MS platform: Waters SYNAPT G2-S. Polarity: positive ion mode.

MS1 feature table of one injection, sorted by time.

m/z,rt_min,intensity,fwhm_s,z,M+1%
393.033,11.31,5.9e2,1,-,-
606.030,11.31,5.5e2,3,-,-
1194.018,11.31,4.6e2,2,-,-
662.023,11.31,4.5e2,5,-,-
609.027,11.32,6.8e2,6,1,45
554.030,11.33,7.2e2,4,-,-
608.027,11.33,4.1e2,2,-,-
709.040,11.33,3.8e2,2,-,-
717.024,11.34,6.2e2,1,-,-
606.027,11.35,4.7e2,2,-,-
150.105,11.36,5.3e2,6,-,-
552.237,11.36,4.9e2,9,-,-
709.034,11.36,3.8e2,2,-,-
656.036,11.36,3.5e2,2,-,-
608.027,11.37,5.7e2,1,-,-
1192.030,11.37,4.6e2,2,-,-
505.025,11.37,3.7e2,3,-,-
1196.026,11.37,5.0e2,6,-,-
714.025,11.38,6.0e2,2,-,-
662.027,11.38,5.0e2,3,-,-
550.031,11.39,4.7e2,1,1,43
395.028,11.39,4.3e2,4,-,-
535.208,11.39,3.9e2,2,-,-
717.017,11.39,3.6e2,1,-,-
714.028,11.41,6.7e2,13,-,-
472.531,11.41,4.9e2,1,-,-
1194.034,11.41,3.7e2,3,-,-
552.036,11.42,4.9e2,2,-,-
709.037,11.42,3.8e2,4,-,-
606.033,11.42,4.0e2,4,-,-
716.024,11.42,4.9e2,5,-,-
658.038,11.45,4.2e2,3,-,-
445.030,11.46,4.8e2,2,-,-
660.036,11.46,3.5e2,1,-,-
150.105,11.47,5.0e2,3,-,-
712.023,11.47,6.1e2,2,-,-
660.023,11.47,3.6e2,1,-,-
500.030,11.47,3.5e2,2,-,-
1194.024,11.48,4.8e2,5,-,-
472.530,11.48,3.6e2,3,-,-
473.531,11.49,4.3e2,1,-,-
1192.031,11.49,5.3e2,6,-,-
603.034,11.50,6.0e2,3,-,-
1194.031,11.50,5.8e2,3,-,-
709.037,11.51,4.5e2,1,-,-
498.032,11.51,4.2e2,4,-,-
393.030,11.51,6.1e2,2,-,-
603.040,11.51,4.4e2,2,-,-
505.021,11.52,4.0e2,4,-,-
660.029,11.53,6.7e2,6,-,-
658.034,11.53,6.1e2,2,-,-
445.034,11.55,3.9e2,7,-,-
500.032,11.55,3.6e2,4,-,-
336.036,11.55,4.5e2,4,-,-
450.024,11.55,6.1e2,12,-,-
609.030,11.56,4.7e2,1,-,-
717.015,11.57,3.7e2,1,-,-
472.533,11.57,3.7e2,1,-,-
717.025,11.57,4.1e2,2,-,-
552.036,11.58,5.2e2,1,-,-
1196.027,11.58,6.1e2,2,-,-
1198.022,11.58,3.9e2,2,-,-
656.033,11.58,3.8e2,4,-,-
556.026,11.59,4.5e2,5,-,-
1190.030,11.59,3.6e2,3,-,-
447.029,11.59,3.6e2,6,-,-
662.028,11.60,5.0e2,4,-,-
714.033,11.60,4.0e2,4,-,-
715.033,11.60,7.3e2,1,-,-
550.034,11.60,4.7e2,2,-,-
554.028,11.62,6.1e2,9,-,-
1196.036,11.63,3.9e2,1,-,-
660.029,11.64,7.0e2,2,-,-
609.025,11.64,6.0e2,6,1,29
450.024,11.64,5.7e2,4,-,-
656.033,11.67,3.5e2,1,-,-
715.031,11.68,7.5e2,2,-,-
709.036,11.68,4.8e2,3,-,-
609.033,11.70,4.2e2,1,-,-
1196.040,11.70,3.6e2,2,-,-
604.032,11.71,3.6e2,1,-,-
716.027,11.71,5.1e2,1,-,-
662.031,11.71,4.5e2,2,-,-
1198.016,11.71,3.7e2,5,-,-
660.037,11.71,3.5e2,1,-,-
609.030,11.72,5.4e2,1,-,-
714.025,11.73,6.8e2,8,-,-
495.037,11.74,6.6e2,7,-,-
712.023,11.75,4.0e2,2,-,-
714.028,11.75,6.2e2,2,-,-
450.030,11.75,4.7e2,3,-,-
445.032,11.75,4.6e2,2,-,-
550.032,11.77,5.0e2,3,-,-
336.035,11.77,4.1e2,7,-,-
552.026,11.78,4.9e2,3,-,-
1192.027,11.79,5.1e2,2,-,-
1196.019,11.79,5.0e2,1,-,-
712.031,11.79,6.0e2,3,-,-
391.036,11.80,4.8e2,2,-,-
447.028,11.80,5.8e2,1,-,-
